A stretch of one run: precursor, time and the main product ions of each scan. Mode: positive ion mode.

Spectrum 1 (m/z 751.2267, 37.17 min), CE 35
```text
457.091 → 28
459.252 → 16
478.488 → 32
517.391 → 34
533.208 → 27
545.240 → 25
563.654 → 34
593.122 → 14
603.648 → 43
620.627 → 28
621.429 → 51
663.140 → 31
732.137 → 30
733.373 → 100
```

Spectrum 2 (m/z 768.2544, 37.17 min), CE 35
```text
230.953 → 28
248.919 → 8
374.932 → 29
391.145 → 8
392.431 → 7
393.119 → 42
408.858 → 41
410.202 → 16
410.975 → 100
426.832 → 14
554.791 → 8
570.621 → 8
588.806 → 21
749.121 → 9
```

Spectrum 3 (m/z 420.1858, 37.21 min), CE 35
```text
126.956 → 3
132.965 → 6
150.085 → 6
204.964 → 5
223.001 → 56
240.963 → 16
253.116 → 6
258.850 → 61
270.827 → 29
277.026 → 5
288.125 → 7
294.347 → 17
295.010 → 100
401.333 → 7
```

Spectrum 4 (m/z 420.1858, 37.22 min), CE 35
```text
133.006 → 5
205.032 → 5
223.009 → 46
240.270 → 7
240.948 → 18
252.783 → 8
257.842 → 7
258.769 → 50
270.332 → 7
270.933 → 21
276.991 → 6
288.098 → 5
294.899 → 100
402.768 → 33
```

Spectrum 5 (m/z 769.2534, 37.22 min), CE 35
```text
230.936 → 21
248.731 → 10
357.153 → 7
373.083 → 6
375.132 → 19
391.129 → 11
392.473 → 14
393.158 → 54
394.055 → 10
408.992 → 18
410.305 → 16
410.946 → 100
426.798 → 15
588.769 → 29
```

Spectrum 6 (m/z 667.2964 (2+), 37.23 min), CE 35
```text
464.643 → 34
465.413 → 100
466.352 → 13
515.225 → 27
565.351 → 18
571.695 → 11
580.679 → 12
622.497 → 10
711.577 → 14
840.774 → 14
841.625 → 29
868.492 → 19
869.471 → 69
870.427 → 20
```

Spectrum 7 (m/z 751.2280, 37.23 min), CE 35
```text
234.938 → 15
440.334 → 22
471.280 → 42
479.311 → 12
544.987 → 34
550.487 → 18
589.556 → 12
621.355 → 100
634.475 → 12
661.350 → 12
677.347 → 21
715.555 → 37
732.247 → 14
733.498 → 57
```

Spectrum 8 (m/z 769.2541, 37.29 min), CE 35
```text
230.976 → 18
248.892 → 7
356.963 → 5
374.931 → 18
390.872 → 10
392.883 → 67
393.943 → 11
408.987 → 15
410.799 → 100
412.008 → 10
426.844 → 8
588.321 → 13
588.950 → 12
751.315 → 6
```

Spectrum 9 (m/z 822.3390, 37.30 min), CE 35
```text
476.267 → 52
635.365 → 29
661.882 → 34
668.601 → 50
675.533 → 28
689.389 → 81
701.719 → 76
733.133 → 28
735.484 → 42
770.497 → 100
789.277 → 98
792.734 → 30
805.332 → 55
805.948 → 27
```

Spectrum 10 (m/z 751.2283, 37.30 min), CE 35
```text
242.307 → 12
528.511 → 14
544.078 → 19
545.386 → 42
563.256 → 27
575.359 → 16
619.371 → 12
621.164 → 100
641.796 → 16
675.378 → 58
729.168 → 27
730.153 → 22
732.951 → 34
735.244 → 15
```

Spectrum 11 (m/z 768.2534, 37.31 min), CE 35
```text
230.864 → 20
253.225 → 5
357.245 → 5
375.182 → 27
392.898 → 74
408.916 → 20
410.857 → 100
426.905 → 18
588.493 → 11
711.426 → 5
724.600 → 6
747.758 → 6
749.547 → 6
750.336 → 7
```

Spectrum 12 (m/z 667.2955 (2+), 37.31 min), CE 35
```text
464.603 → 35
465.405 → 100
466.453 → 14
515.282 → 25
565.190 → 18
571.602 → 15
623.339 → 11
658.271 → 11
711.608 → 11
840.621 → 10
841.590 → 24
868.557 → 14
869.531 → 67
870.497 → 11
```

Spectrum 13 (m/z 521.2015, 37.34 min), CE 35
```text
160.981 → 24
163.009 → 32
273.241 → 27
279.201 → 21
311.141 → 36
315.177 → 14
323.184 → 38
341.272 → 74
359.207 → 31
363.294 → 15
381.206 → 22
485.313 → 22
503.176 → 100
512.608 → 13
```

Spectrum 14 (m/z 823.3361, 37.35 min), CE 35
```text
279.296 → 53
361.172 → 46
585.491 → 35
616.505 → 57
635.423 → 71
636.499 → 65
643.292 → 43
657.324 → 33
674.737 → 41
689.400 → 100
697.751 → 62
779.847 → 88
787.313 → 95
805.461 → 81
```

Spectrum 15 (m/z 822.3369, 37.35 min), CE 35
```text
430.364 → 19
572.193 → 20
612.532 → 25
646.683 → 22
655.532 → 18
660.032 → 19
745.421 → 51
753.673 → 100
767.893 → 18
778.392 → 32
790.341 → 16
797.159 → 44
804.450 → 29
809.009 → 63
```

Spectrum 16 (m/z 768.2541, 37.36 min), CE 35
```text
230.934 → 23
248.887 → 13
340.159 → 5
357.051 → 9
375.013 → 23
391.248 → 9
392.950 → 78
408.941 → 18
410.800 → 100
426.963 → 10
588.409 → 26
721.463 → 7
729.524 → 10
749.425 → 18
```

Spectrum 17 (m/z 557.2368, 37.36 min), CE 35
```text
235.079 → 34
236.162 → 34
291.151 → 15
305.213 → 31
306.130 → 37
311.244 → 11
323.177 → 18
340.955 → 49
381.255 → 63
510.483 → 37
521.077 → 100
522.066 → 24
538.432 → 12
539.390 → 18
```

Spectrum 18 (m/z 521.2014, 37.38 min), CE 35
```text
161.210 → 25
163.086 → 39
217.146 → 18
272.934 → 22
311.236 → 45
314.927 → 19
323.171 → 76
341.002 → 98
358.993 → 69
389.306 → 19
403.240 → 24
485.323 → 26
502.367 → 24
503.337 → 100
```

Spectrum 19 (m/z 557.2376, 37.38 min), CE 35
```text
235.185 → 55
236.269 → 35
291.169 → 14
305.324 → 33
306.164 → 52
323.182 → 21
341.148 → 45
381.173 → 69
510.368 → 37
511.153 → 17
519.898 → 18
520.995 → 100
522.148 → 17
539.258 → 16
```

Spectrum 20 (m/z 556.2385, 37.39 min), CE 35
```text
177.084 → 10
235.179 → 100
236.198 → 12
305.223 → 85
306.247 → 15
311.125 → 7
323.269 → 4
341.193 → 11
359.000 → 4
379.411 → 3
380.284 → 4
509.334 → 43
510.414 → 11
520.811 → 40
```

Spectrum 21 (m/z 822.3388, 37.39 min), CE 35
```text
289.142 → 30
597.692 → 45
602.638 → 31
611.266 → 31
635.557 → 37
643.447 → 49
646.348 → 86
647.449 → 57
661.393 → 60
683.278 → 68
775.312 → 39
788.214 → 38
804.994 → 100
814.198 → 51
```

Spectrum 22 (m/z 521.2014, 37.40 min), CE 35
```text
160.995 → 34
163.092 → 47
312.345 → 30
325.080 → 34
341.216 → 51
342.060 → 49
342.873 → 74
345.298 → 83
359.340 → 72
360.406 → 32
457.408 → 32
485.437 → 58
503.756 → 100
504.521 → 47
```

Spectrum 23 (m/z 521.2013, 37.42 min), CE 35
```text
161.050 → 40
163.064 → 43
273.118 → 51
311.120 → 56
315.143 → 19
323.186 → 100
341.106 → 91
342.969 → 22
345.401 → 18
359.196 → 76
381.373 → 20
485.293 → 49
502.214 → 19
503.230 → 99
```

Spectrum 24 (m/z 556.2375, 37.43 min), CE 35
```text
176.983 → 8
235.123 → 100
236.197 → 16
305.219 → 91
306.151 → 24
311.203 → 4
323.227 → 4
341.165 → 15
365.295 → 6
491.033 → 5
509.358 → 50
510.329 → 15
519.906 → 6
521.039 → 34
```

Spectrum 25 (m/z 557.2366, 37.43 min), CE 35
```text
235.121 → 59
236.060 → 36
305.319 → 36
306.224 → 44
311.138 → 16
323.080 → 19
341.101 → 55
359.032 → 29
381.127 → 71
510.415 → 27
520.365 → 17
521.057 → 100
522.023 → 30
539.286 → 26
```

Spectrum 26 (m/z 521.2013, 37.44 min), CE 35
```text
162.967 → 46
180.988 → 39
274.201 → 53
312.323 → 38
324.260 → 58
342.287 → 80
343.066 → 100
359.291 → 39
360.179 → 40
477.450 → 25
503.230 → 52
504.325 → 98
512.708 → 57
513.414 → 33
```

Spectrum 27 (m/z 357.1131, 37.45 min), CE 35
```text
269.130 → 2
311.131 → 1
321.143 → 22
325.181 → 1
339.042 → 100
```

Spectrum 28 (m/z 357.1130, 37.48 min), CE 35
```text
269.115 → 1
311.009 → 1
321.116 → 19
339.048 → 100
```

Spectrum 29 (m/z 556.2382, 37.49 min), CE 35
```text
177.030 → 7
235.124 → 100
236.243 → 15
305.204 → 84
306.326 → 13
341.107 → 10
358.929 → 6
365.283 → 8
380.168 → 5
491.194 → 6
509.336 → 45
510.456 → 13
520.333 → 7
521.107 → 23
```

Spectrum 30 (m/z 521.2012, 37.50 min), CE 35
```text
161.088 → 21
163.050 → 36
181.080 → 24
273.129 → 29
274.251 → 36
312.207 → 22
323.138 → 19
342.880 → 100
359.074 → 34
360.231 → 28
435.966 → 19
503.478 → 67
504.274 → 59
513.492 → 23
```

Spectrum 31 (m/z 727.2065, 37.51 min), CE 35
```text
232.966 → 2
271.169 → 58
433.145 → 100
475.442 → 1
565.253 → 7
595.232 → 86
709.257 → 2
```

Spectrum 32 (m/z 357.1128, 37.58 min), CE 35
```text
321.223 → 23
339.022 → 100
```

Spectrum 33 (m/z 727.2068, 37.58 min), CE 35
```text
271.123 → 46
272.196 → 5
433.201 → 100
434.254 → 12
565.222 → 5
566.347 → 1
595.185 → 81
596.264 → 15
```

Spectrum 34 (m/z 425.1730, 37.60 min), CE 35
```text
180.910 → 1
230.949 → 2
245.075 → 2
248.881 → 2
263.122 → 3
294.274 → 2
295.242 → 100
379.271 → 1
389.179 → 5
407.157 → 43
```

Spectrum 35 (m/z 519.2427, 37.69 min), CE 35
```text
183.227 → 14
311.132 → 17
343.096 → 18
347.136 → 22
357.141 → 13
365.178 → 16
395.376 → 21
399.251 → 15
421.450 → 14
473.271 → 29
483.170 → 26
497.113 → 14
501.332 → 100
510.164 → 24
```

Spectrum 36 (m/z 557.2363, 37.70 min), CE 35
```text
177.012 → 29
236.273 → 63
237.173 → 42
307.366 → 28
311.131 → 24
341.282 → 30
395.702 → 23
492.412 → 26
511.549 → 76
521.027 → 60
522.008 → 70
522.973 → 34
539.592 → 100
540.408 → 22
```

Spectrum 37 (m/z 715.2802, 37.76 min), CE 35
```text
211.110 → 100
325.001 → 48
522.740 → 22
553.487 → 22
565.485 → 31
571.333 → 22
593.190 → 32
641.696 → 24
649.753 → 30
677.857 → 30
679.169 → 34
687.388 → 22
696.473 → 28
697.414 → 62
```

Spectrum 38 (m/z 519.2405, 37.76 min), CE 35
```text
331.204 → 11
337.282 → 11
357.056 → 22
365.184 → 11
389.435 → 19
403.189 → 11
421.290 → 20
429.154 → 10
431.244 → 31
440.919 → 13
473.144 → 15
475.245 → 10
483.348 → 11
501.229 → 100
```

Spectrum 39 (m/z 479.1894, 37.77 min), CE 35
```text
145.014 → 11
162.877 → 21
285.023 → 11
303.059 → 10
317.174 → 3
320.794 → 100
321.965 → 6
338.936 → 69
339.943 → 8
357.197 → 4
443.366 → 3
460.681 → 7
461.404 → 7
470.466 → 3
```

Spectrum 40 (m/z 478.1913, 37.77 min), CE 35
```text
145.025 → 9
163.019 → 15
284.920 → 11
302.337 → 4
302.996 → 7
315.286 → 3
320.289 → 26
321.067 → 100
339.068 → 61
347.260 → 4
356.154 → 7
442.798 → 3
459.285 → 5
460.499 → 6
```

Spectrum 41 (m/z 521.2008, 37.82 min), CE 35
```text
161.025 → 89
162.975 → 15
273.185 → 97
291.276 → 12
311.250 → 26
323.292 → 51
324.955 → 27
341.131 → 41
345.332 → 10
359.070 → 25
450.784 → 10
477.474 → 11
484.986 → 31
503.330 → 100
```

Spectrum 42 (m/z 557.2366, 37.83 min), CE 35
```text
276.926 → 11
311.155 → 22
323.212 → 37
337.110 → 12
341.139 → 98
342.273 → 17
358.871 → 33
396.913 → 13
503.209 → 23
510.522 → 11
520.450 → 62
521.158 → 100
522.201 → 20
539.422 → 18
```

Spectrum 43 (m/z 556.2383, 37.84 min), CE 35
```text
177.053 → 5
235.187 → 44
305.149 → 28
306.208 → 6
311.206 → 12
323.114 → 12
341.050 → 65
357.864 → 5
358.852 → 21
503.392 → 10
509.417 → 9
510.354 → 5
520.066 → 29
520.952 → 100
```

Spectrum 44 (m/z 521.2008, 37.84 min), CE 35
```text
161.081 → 69
162.037 → 35
273.146 → 29
274.098 → 27
312.296 → 23
314.903 → 28
325.037 → 49
326.127 → 32
342.180 → 36
342.959 → 49
344.944 → 58
477.169 → 24
503.689 → 75
504.374 → 100
```

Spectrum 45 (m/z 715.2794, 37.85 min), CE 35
```text
210.962 → 100
212.220 → 43
323.274 → 16
325.133 → 93
483.101 → 20
565.268 → 20
584.961 → 18
618.513 → 28
671.764 → 27
673.822 → 42
696.896 → 32
697.693 → 30
702.630 → 18
706.009 → 25
```

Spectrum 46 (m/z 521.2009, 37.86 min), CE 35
```text
161.016 → 100
162.997 → 20
202.988 → 12
273.131 → 86
311.280 → 30
315.162 → 17
323.134 → 51
325.175 → 45
340.920 → 55
345.290 → 21
358.905 → 24
483.288 → 13
485.184 → 15
503.301 → 85
```

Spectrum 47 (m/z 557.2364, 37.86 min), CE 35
```text
277.001 → 11
291.229 → 10
311.081 → 8
323.194 → 21
336.928 → 11
341.092 → 91
342.217 → 19
358.848 → 27
492.238 → 7
503.198 → 11
520.394 → 26
520.999 → 100
521.879 → 33
539.356 → 21
```

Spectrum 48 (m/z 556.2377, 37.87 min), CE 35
```text
235.214 → 15
305.162 → 10
311.196 → 18
323.146 → 31
341.152 → 95
358.911 → 17
380.281 → 6
491.032 → 6
503.255 → 11
509.481 → 14
520.579 → 100
521.309 → 42
537.445 → 11
547.528 → 8
```

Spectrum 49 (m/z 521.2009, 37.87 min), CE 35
```text
161.119 → 66
162.036 → 53
162.913 → 25
273.164 → 38
274.156 → 32
324.208 → 25
325.078 → 65
325.997 → 40
341.211 → 28
343.348 → 27
345.369 → 60
503.454 → 77
504.401 → 100
512.552 → 35
```

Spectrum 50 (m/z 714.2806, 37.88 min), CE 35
```text
211.072 → 100
325.092 → 46
486.820 → 24
539.438 → 18
547.499 → 8
552.117 → 9
609.175 → 13
631.292 → 7
632.026 → 9
642.925 → 7
683.121 → 9
690.189 → 8
695.615 → 12
697.219 → 9
```

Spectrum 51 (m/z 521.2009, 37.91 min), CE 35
```text
161.052 → 100
162.080 → 9
163.066 → 11
273.111 → 49
311.137 → 16
315.251 → 13
323.065 → 15
324.790 → 16
341.178 → 27
345.292 → 18
359.201 → 13
485.031 → 24
502.414 → 15
503.224 → 58
```

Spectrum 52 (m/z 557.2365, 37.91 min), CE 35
```text
161.035 → 5
277.070 → 5
311.217 → 13
323.151 → 24
329.175 → 6
336.951 → 7
341.142 → 77
342.171 → 15
358.978 → 29
396.997 → 8
503.218 → 19
520.875 → 100
521.893 → 20
539.416 → 11
```

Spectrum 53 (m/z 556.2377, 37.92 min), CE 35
```text
161.007 → 5
235.180 → 12
305.307 → 9
311.257 → 14
323.193 → 20
341.165 → 77
358.900 → 21
394.240 → 5
491.196 → 6
503.028 → 19
520.916 → 100
537.625 → 7
538.385 → 6
547.707 → 6
```

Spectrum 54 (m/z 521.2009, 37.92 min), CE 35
```text
161.120 → 35
163.047 → 18
180.998 → 26
273.171 → 22
274.105 → 23
323.102 → 19
324.113 → 15
325.072 → 25
341.363 → 33
342.787 → 100
360.372 → 26
422.309 → 17
503.475 → 31
504.353 → 45
```

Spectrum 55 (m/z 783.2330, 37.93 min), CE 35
```text
432.811 → 33
459.330 → 100
484.008 → 45
519.600 → 35
567.427 → 22
621.367 → 89
651.335 → 23
660.414 → 22
695.765 → 31
702.115 → 24
707.450 → 23
747.129 → 48
750.461 → 35
765.167 → 78
```

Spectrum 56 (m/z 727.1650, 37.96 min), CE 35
```text
271.135 → 9
302.172 → 2
317.118 → 100
359.227 → 8
425.088 → 1
433.200 → 16
461.202 → 1
479.186 → 62
529.311 → 1
547.256 → 8
565.208 → 19
595.272 → 14
708.136 → 2
709.086 → 1
```

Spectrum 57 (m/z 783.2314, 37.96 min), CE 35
```text
329.348 → 38
459.308 → 34
541.054 → 21
571.400 → 40
603.130 → 100
621.382 → 96
637.962 → 20
663.563 → 25
697.214 → 22
718.692 → 38
739.448 → 25
746.120 → 27
765.859 → 78
773.952 → 37
```

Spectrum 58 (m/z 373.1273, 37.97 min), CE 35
```text
137.034 → 4
201.232 → 3
219.059 → 19
231.119 → 5
311.207 → 5
313.332 → 6
323.106 → 5
325.223 → 15
327.227 → 4
337.055 → 6
343.134 → 91
345.235 → 3
349.691 → 4
355.279 → 100
```

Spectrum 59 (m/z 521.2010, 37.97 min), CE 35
```text
162.935 → 8
180.955 → 22
325.147 → 10
342.825 → 100
344.002 → 7
361.214 → 6
391.170 → 5
419.340 → 5
425.346 → 4
475.307 → 14
487.277 → 5
501.309 → 3
505.099 → 58
508.590 → 4
```

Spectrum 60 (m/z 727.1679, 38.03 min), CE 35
```text
271.104 → 6
302.129 → 2
317.124 → 100
359.207 → 5
433.211 → 8
461.153 → 1
479.153 → 65
529.292 → 3
547.228 → 7
565.206 → 15
595.221 → 7
708.363 → 2
709.319 → 2
```

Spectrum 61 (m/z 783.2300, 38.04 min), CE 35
```text
374.864 → 53
386.986 → 40
392.964 → 69
410.882 → 88
423.094 → 40
459.556 → 65
567.227 → 45
585.112 → 53
602.619 → 44
606.657 → 46
621.445 → 47
637.942 → 41
747.155 → 93
765.096 → 100
```

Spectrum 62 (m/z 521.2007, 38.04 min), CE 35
```text
180.126 → 4
180.853 → 8
223.101 → 5
265.020 → 3
325.090 → 8
341.107 → 3
342.846 → 100
343.700 → 5
419.200 → 3
461.338 → 4
474.924 → 5
487.148 → 14
504.175 → 8
505.232 → 19
```

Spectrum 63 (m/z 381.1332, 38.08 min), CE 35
```text
200.981 → 1
246.274 → 16
247.104 → 100
337.338 → 1
362.339 → 3
363.257 → 17
```

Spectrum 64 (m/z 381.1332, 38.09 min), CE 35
```text
247.093 → 100
248.117 → 12
337.239 → 1
363.185 → 15
364.311 → 3
```

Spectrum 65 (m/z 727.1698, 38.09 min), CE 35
```text
271.069 → 4
284.902 → 1
302.119 → 3
317.123 → 100
359.239 → 6
425.151 → 2
433.280 → 3
461.343 → 2
479.125 → 69
529.237 → 2
547.326 → 8
565.172 → 19
595.169 → 4
709.015 → 3
```

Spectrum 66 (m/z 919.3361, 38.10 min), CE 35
```text
511.219 → 54
557.257 → 29
592.845 → 35
594.482 → 27
707.702 → 29
751.685 → 20
759.658 → 34
764.546 → 20
816.509 → 100
836.707 → 29
850.447 → 79
866.966 → 59
869.791 → 19
900.541 → 24
```

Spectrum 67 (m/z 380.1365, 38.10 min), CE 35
```text
245.264 → 8
246.115 → 100
247.112 → 8
361.278 → 4
362.240 → 17
363.136 → 2
```

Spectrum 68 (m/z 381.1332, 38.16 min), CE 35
```text
247.113 → 100
248.099 → 13
363.220 → 15
364.190 → 3
```

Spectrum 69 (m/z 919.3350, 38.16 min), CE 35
```text
401.399 → 39
403.931 → 56
416.247 → 34
565.271 → 33
690.303 → 55
756.131 → 100
757.226 → 53
763.143 → 68
803.397 → 33
818.625 → 32
846.496 → 33
882.428 → 44
887.781 → 44
900.461 → 58
```

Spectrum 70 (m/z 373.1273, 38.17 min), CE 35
```text
136.979 → 3
201.075 → 6
219.166 → 17
311.208 → 3
313.183 → 5
325.144 → 9
327.065 → 4
329.217 → 5
337.201 → 3
343.070 → 76
345.034 → 3
350.289 → 2
355.180 → 100
364.355 → 3
```

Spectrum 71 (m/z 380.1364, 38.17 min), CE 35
```text
246.047 → 100
247.066 → 11
336.230 → 1
361.380 → 2
362.222 → 17
363.292 → 4
```

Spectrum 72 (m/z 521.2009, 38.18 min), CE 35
```text
153.092 → 6
163.108 → 6
181.147 → 11
223.136 → 8
324.975 → 10
342.182 → 22
342.847 → 100
343.923 → 16
346.243 → 5
361.230 → 5
391.319 → 5
504.320 → 11
505.200 → 16
514.388 → 8
```

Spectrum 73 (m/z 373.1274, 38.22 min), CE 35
```text
137.047 → 3
201.186 → 2
219.028 → 15
231.047 → 2
249.085 → 2
311.261 → 6
313.335 → 3
325.311 → 12
327.273 → 2
329.045 → 4
337.275 → 4
343.076 → 69
354.187 → 2
355.191 → 100
```

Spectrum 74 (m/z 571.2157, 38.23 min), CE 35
```text
219.012 → 27
271.260 → 14
311.142 → 10
343.203 → 10
355.170 → 40
372.960 → 100
374.040 → 23
409.379 → 12
423.340 → 14
481.087 → 10
511.422 → 19
527.240 → 12
535.892 → 12
553.435 → 50
```

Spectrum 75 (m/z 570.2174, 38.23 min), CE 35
```text
303.271 → 21
317.202 → 17
323.213 → 22
341.331 → 37
343.136 → 25
373.190 → 100
437.232 → 19
489.003 → 24
511.334 → 25
525.364 → 24
526.382 → 24
551.465 → 37
552.116 → 16
553.192 → 21
```

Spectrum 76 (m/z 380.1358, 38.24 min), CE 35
```text
245.236 → 9
246.102 → 100
247.126 → 8
336.247 → 1
344.285 → 1
361.239 → 4
362.233 → 19
363.307 → 2
```

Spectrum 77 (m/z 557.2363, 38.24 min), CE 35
```text
236.086 → 4
294.034 → 12
341.232 → 6
342.224 → 9
354.133 → 10
396.068 → 100
427.247 → 4
503.013 → 4
504.183 → 5
520.673 → 8
521.900 → 26
539.359 → 6
548.622 → 4
549.826 → 7
```

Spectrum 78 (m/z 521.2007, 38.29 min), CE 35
```text
161.055 → 55
237.239 → 19
273.179 → 95
311.116 → 10
322.981 → 14
340.287 → 10
341.000 → 100
345.213 → 36
359.032 → 34
381.205 → 17
456.862 → 11
484.754 → 19
485.366 → 36
503.127 → 63
```

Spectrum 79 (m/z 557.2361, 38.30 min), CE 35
```text
276.984 → 28
323.313 → 31
335.059 → 28
337.014 → 40
341.114 → 100
342.193 → 16
359.016 → 20
377.280 → 15
379.203 → 15
395.135 → 53
502.993 → 38
520.584 → 51
521.372 → 49
539.121 → 37
```

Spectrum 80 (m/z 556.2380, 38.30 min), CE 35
```text
235.018 → 36
305.261 → 31
322.982 → 43
341.228 → 90
358.877 → 30
394.073 → 79
440.925 → 19
470.239 → 25
473.198 → 19
503.244 → 23
520.406 → 35
521.106 → 100
538.118 → 40
546.754 → 28
```

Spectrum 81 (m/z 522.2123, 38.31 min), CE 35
```text
161.061 → 12
181.099 → 14
223.041 → 8
273.019 → 8
274.217 → 11
325.040 → 19
341.832 → 16
342.817 → 100
345.257 → 13
486.242 → 11
503.155 → 9
504.230 → 17
505.188 → 6
511.913 → 8
```

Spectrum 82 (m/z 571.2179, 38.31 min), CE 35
```text
219.174 → 18
271.101 → 25
343.078 → 22
355.096 → 31
372.952 → 100
373.893 → 17
436.535 → 13
439.388 → 16
441.069 → 22
511.542 → 14
534.907 → 26
553.330 → 57
556.671 → 51
561.521 → 16
```

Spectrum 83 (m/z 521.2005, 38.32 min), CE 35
```text
161.089 → 66
162.136 → 7
203.043 → 10
237.115 → 14
273.183 → 71
315.191 → 9
323.035 → 15
340.956 → 100
341.949 → 19
345.328 → 35
359.280 → 20
485.077 → 51
503.156 → 62
512.419 → 6
```

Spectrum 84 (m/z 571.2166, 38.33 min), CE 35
```text
219.128 → 35
311.091 → 18
355.233 → 47
370.361 → 14
373.017 → 100
499.079 → 14
506.923 → 15
525.455 → 13
527.187 → 33
535.333 → 20
539.328 → 33
540.440 → 14
553.278 → 83
557.028 → 20
```

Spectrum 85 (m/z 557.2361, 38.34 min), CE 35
```text
275.068 → 17
277.142 → 92
309.170 → 33
335.010 → 57
336.872 → 58
341.105 → 96
379.231 → 42
381.241 → 26
395.072 → 64
513.214 → 47
520.868 → 100
521.711 → 20
526.964 → 19
539.151 → 75
```

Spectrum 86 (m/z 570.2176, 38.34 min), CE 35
```text
219.199 → 33
319.235 → 27
355.223 → 52
372.785 → 100
373.390 → 27
393.791 → 21
422.318 → 19
437.376 → 34
489.312 → 22
503.543 → 25
551.499 → 35
552.191 → 51
552.810 → 21
561.523 → 39
```

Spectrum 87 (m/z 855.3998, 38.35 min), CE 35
```text
345.360 → 8
459.420 → 40
501.314 → 26
555.365 → 11
590.444 → 17
591.427 → 100
632.626 → 8
633.332 → 39
669.359 → 9
705.258 → 14
722.676 → 17
723.495 → 95
765.420 → 41
837.468 → 13
```

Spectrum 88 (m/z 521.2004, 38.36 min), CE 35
```text
161.049 → 53
237.165 → 17
273.073 → 67
323.220 → 13
325.031 → 16
340.329 → 26
340.978 → 100
342.003 → 16
345.274 → 43
359.256 → 22
381.156 → 11
484.573 → 11
485.184 → 30
503.160 → 49
```

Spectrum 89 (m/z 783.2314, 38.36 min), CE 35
```text
387.174 → 30
459.330 → 67
481.289 → 25
519.542 → 31
602.322 → 28
607.201 → 26
620.752 → 100
621.644 → 49
650.500 → 33
652.442 → 28
659.332 → 28
738.133 → 46
764.750 → 40
765.377 → 54
```

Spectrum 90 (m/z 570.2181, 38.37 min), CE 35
```text
187.181 → 16
219.111 → 51
300.114 → 16
319.369 → 25
324.860 → 16
343.100 → 17
355.265 → 62
373.058 → 100
451.158 → 27
451.873 → 17
504.990 → 20
526.599 → 20
551.171 → 34
552.242 → 53
```

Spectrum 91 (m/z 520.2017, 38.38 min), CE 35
```text
161.024 → 27
173.212 → 6
237.061 → 17
245.007 → 6
317.123 → 10
323.154 → 11
324.924 → 6
340.896 → 100
431.362 → 5
439.202 → 5
483.008 → 5
484.866 → 25
501.451 → 23
502.451 → 24
```

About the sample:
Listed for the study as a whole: Petroselinum crispum, blank sample
MS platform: LTQ-FT (Thermo Fisher Scientific)
Sample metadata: tissue: root; treatment: cultivation shelf grown, 15N labeled; cultivar: Paramount; organism: Petroselinum crispum
Study: LC-MS analysis of parsley
Accession: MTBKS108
